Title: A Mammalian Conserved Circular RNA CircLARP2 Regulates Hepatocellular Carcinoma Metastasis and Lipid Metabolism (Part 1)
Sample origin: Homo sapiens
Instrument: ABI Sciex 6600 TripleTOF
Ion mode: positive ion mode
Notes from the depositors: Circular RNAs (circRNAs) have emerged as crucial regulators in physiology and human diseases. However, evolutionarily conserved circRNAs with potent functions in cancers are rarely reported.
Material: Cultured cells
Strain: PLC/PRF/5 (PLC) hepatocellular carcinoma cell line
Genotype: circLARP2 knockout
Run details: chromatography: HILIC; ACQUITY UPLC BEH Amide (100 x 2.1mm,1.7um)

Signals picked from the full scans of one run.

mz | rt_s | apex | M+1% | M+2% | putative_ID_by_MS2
972.7324 | 759 | 1.4e8 | 62 | 20 | C54H101NO13 [M+H]+
630.6168 | 759 | 7.5e7 | 45 | 10 |
954.7217 | 759 | 7.0e7 | 64 | 21 |
790.6299 | 761 | 5.6e7 | 46 | 12 | C44H89NO8P+
1626.3593 | 762 | 1.2e8 | 108 | 55 |
813.6818 | 763 | 6.4e9 | 52 | 15 | C47H93N2O6P [M+H]+
946.7169 | 765 | 5.1e7 | 58 | 19 | C52H99NO13 [M+H]+
1600.3439 | 765 | 4.7e7 | 108 | 63 |
604.6010 | 765 | 3.3e7 | 35 | 12 | C40H78NO2+
756.5883 | 765 | 7.6e7 | 56 | - |
787.6663 | 768 | 2.2e9 | 50 | 14 |
816.6456 | 769 | 5.6e8 | 54 | 15 | PC 38:1, C46H90NO8P [M+H]+
842.6609 | 769 | 4.6e8 | 55 | 16 | C48H92NO8P [M+H]+
809.6486 | 769 | 1.4e8 | 50 | 14 |
577.5177 | 769 | 3.2e7 | 37 | 12 | C37H69O4+
617.5100 | 769 | 4.1e7 | 44 | 9 | C37H70NaO5+
339.2887 | 771 | 5.7e7 | 22 | - | C21H39O3+
839.6987 | 771 | 3.4e7 | - | - |
638.5704 | 771 | 3.2e7 | 45 | 10 | DG 36:2, C39H72O5 [M+NH4]+
868.6769 | 772 | 1.4e8 | 57 | 19 | C50H95NO8P+
643.5257 | 772 | 7.4e7 | 41 | 11 |
603.5333 | 772 | 3.5e7 | 42 | 10 | C39H72O5 [M+H-H2O]+
835.6642 | 776 | 2.3e8 | 54 | 15 | C47H93N2NaO6P+
642.5781 | 781 | 3.5e7 | 45 | 11 |
602.5857 | 783 | 9.7e7 | 47 | - |
832.6615 | 784 | 2.5e8 | 54 | 17 |
576.5702 | 784 | 8.8e7 | 41 | 10 |
774.5986 | 784 | 3.2e7 | 49 | - |
792.6690 | 785 | 2.6e8 | 53 | 16 |
810.6798 | 785 | 2.0e8 | 56 | 15 | HexCer 42:2;O2, C48H91NO8 [M+H]+
630.6167 | 785 | 1.2e8 | 47 | 14 | C42H81NO3 [M+H-H2O]+
264.2680 | 786 | 3.3e7 | 23 | - |
815.6977 | 787 | 5.5e8 | 53 | 15 | C47H96N2O6P+
837.6798 | 787 | 4.3e7 | - | - |
784.6643 | 788 | 8.9e7 | 53 | 14 | HexCer 40:1;O2, C46H89NO8 [M+H]+
604.6015 | 788 | 6.8e7 | 42 | 9 | C40H78NO2+
1339.8809 | 788 | 5.7e7 | 72 | 34 |
628.6013 | 789 | 1.9e8 | 48 | - | C42H79NO3 [M+H-H2O]+
766.6537 | 789 | 1.5e8 | 52 | 16 | C46H89NO8 [M+H-H2O]+
646.6119 | 789 | 5.9e7 | 44 | - | C42H79NO3 [M+H]+
463.4473 | 790 | 4.1e7 | 32 | 4 |
1361.8627 | 790 | 3.7e7 | 83 | 39 |
806.6461 | 791 | 1.4e8 | 52 | 17 |
668.5938 | 791 | 6.2e7 | 48 | 13 |
789.6826 | 791 | 1.8e8 | 52 | 14 | C45H93N2O6P [M+H]+
876.6821 | 791 | 5.7e7 | 55 | - |
602.5858 | 792 | 9.1e7 | 45 | - | C40H76NO2+
642.5782 | 793 | 3.1e7 | 44 | 11 |
827.7006 | 796 | 1.4e8 | 57 | 18 |
849.6819 | 796 | 3.2e7 | 55 | 23 |
800.6510 | 798 | 1.3e8 | - | - |
826.6670 | 798 | 6.2e7 | - | - |
856.6772 | 798 | 3.7e7 | 55 | 18 | C49H94NO8P [M+H]+
801.6832 | 798 | 7.6e8 | 52 | 15 |
823.6651 | 798 | 1.6e8 | 53 | 14 |
1177.8277 | 801 | 5.2e7 | 69 | 26 |
1199.8095 | 804 | 1.1e8 | 69 | 28 |
776.6510 | 805 | 4.9e7 | 50 | 13 | C44H90NO7P [M+H]+
1158.7828 | 808 | 9.9e7 | 67 | 27 |
632.6327 | 808 | 5.0e7 | 49 | 12 | C42H82NO2+
1118.7906 | 808 | 3.7e7 | 65 | 24 |
1136.8009 | 809 | 1.1e8 | 68 | 27 |
803.6691 | 809 | 5.5e7 | 28 | - |
802.6650 | 811 | 1.0e8 | - | - |
852.6832 | 811 | 3.9e7 | 53 | 23 |
656.5938 | 813 | 6.2e7 | 47 | 10 | C41H79NNaO3+
634.6120 | 813 | 3.4e7 | 44 | 11 | Cer 41:2;O2, C41H79NO3 [M+H]+
616.6014 | 814 | 1.2e8 | 46 | - | C41H78NO2+
590.5858 | 818 | 5.0e7 | 41 | 10 |
822.6708 | 818 | 3.7e7 | - | - |
758.6038 | 818 | 3.7e7 | 47 | - |
820.6616 | 820 | 9.7e7 | 51 | - |
780.6692 | 821 | 6.6e7 | 53 | 15 | C47H91NO8 [M+H-H2O]+
798.6796 | 821 | 4.9e7 | 57 | 14 | HexCer 41:1;O2, C47H91NO8 [M+H]+
828.6804 | 821 | 3.4e7 | 50 | - | PC O-40:2, C48H94NO7P [M+H]+
624.6276 | 821 | 3.4e7 | 42 | 11 |
653.4737 | 821 | 3.4e7 | 41 | 9 |
632.6323 | 824 | 2.2e8 | 46 | 10 |
956.7371 | 824 | 2.1e8 | 61 | 21 |
996.7299 | 824 | 1.1e8 | 61 | 21 |
603.5309 | 824 | 4.5e7 | 40 | - |
577.5154 | 824 | 4.4e7 | 38 | - |
264.2679 | 824 | 3.5e7 | 18 | - |
870.6921 | 825 | 3.8e8 | 59 | 17 | C50H96NO8P [M+H]+
974.7475 | 825 | 3.6e8 | 58 | 20 |
841.7136 | 825 | 2.9e8 | 56 | 16 | C49H98N2O6P+
844.6771 | 825 | 1.4e8 | 56 | 17 | PC 40:1, C48H94NO8P [M+H]+
619.5258 | 825 | 7.7e7 | 42 | 9 |
896.7082 | 825 | 5.2e7 | 60 | 19 |
647.4569 | 828 | 1.0e9 | 46 | 12 | C42H64O3P+
815.6974 | 830 | 5.7e9 | 53 | 15 |
1630.3903 | 830 | 1.3e8 | 109 | 62 |
837.6796 | 835 | 3.0e8 | 51 | 15 |
630.6165 | 844 | 1.6e9 | 47 | - | C42H80NO2+
648.6271 | 844 | 3.8e8 | 47 | 11 | Cer 42:2;O2, C42H81NO3 [M+H]+
670.6091 | 844 | 2.4e8 | 47 | 11 |
612.6063 | 844 | 1.2e8 | 48 | - |
1318.2304 | 844 | 5.1e7 | 99 | 43 |
264.2679 | 845 | 1.3e8 | 21 | 2 |
622.6117 | 848 | 1.2e8 | 44 | 10 | Cer 40:1;O2, C40H79NO3 [M+H]+
